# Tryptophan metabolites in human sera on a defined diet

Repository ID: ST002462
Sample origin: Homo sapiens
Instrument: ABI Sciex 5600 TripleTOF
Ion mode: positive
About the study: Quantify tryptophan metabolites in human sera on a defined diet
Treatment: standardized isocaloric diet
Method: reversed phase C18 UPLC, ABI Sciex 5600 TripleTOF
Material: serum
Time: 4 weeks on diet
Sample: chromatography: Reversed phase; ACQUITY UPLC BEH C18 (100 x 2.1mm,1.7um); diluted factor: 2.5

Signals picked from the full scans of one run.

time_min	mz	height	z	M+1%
6.40	188.091	1.1e3	-	-
6.40	160.092	7.9e2	-	-
6.40	153.039	5.0e2	-	-
6.40	146.074	4.4e2	-	-
6.40	138.069	2.1e2	-	-
6.40	193.143	1.7e2	-	-
6.40	163.091	1.1e2	-	-
6.44	255.151	9.7e2	-	-
6.44	285.166	5.1e2	-	-
6.44	179.125	3.7e2	-	-
6.44	151.127	3.4e2	-	-
6.44	133.115	3.0e2	-	-
6.44	367.346	1.0e2	-	-
6.44	169.140	8.5e1	-	-
6.52	211.155	1.5e2	-	-
6.56	272.067	5.6e2	-	-
6.56	87.051	3.2e2	-	-
6.56	171.015	3.1e2	-	-
6.63	119.967	6.7e1	-	-
6.67	236.196	3.5e2	-	-
6.67	215.151	1.7e2	-	-
6.67	153.070	6.9e1	-	-
6.71	239.118	5.2e2	-	-
6.71	109.111	4.3e2	-	-
6.71	421.295	4.2e2	-	-
6.71	217.130	3.9e2	-	-
6.71	353.361	2.8e2	-	-
6.71	181.104	2.6e2	-	-
6.71	371.149	2.5e2	-	-
6.71	225.139	2.3e2	-	-
6.71	211.121	1.9e2	-	-
6.71	303.921	1.9e2	-	-
6.71	237.197	1.7e2	-	-
6.71	336.172	1.7e2	-	-
6.71	137.077	1.6e2	-	-
6.71	171.100	1.6e2	-	-
6.71	155.097	1.5e2	-	-
6.71	101.972	1.5e2	-	-
6.71	370.327	1.5e2	-	-
6.71	234.117	1.5e2	-	-
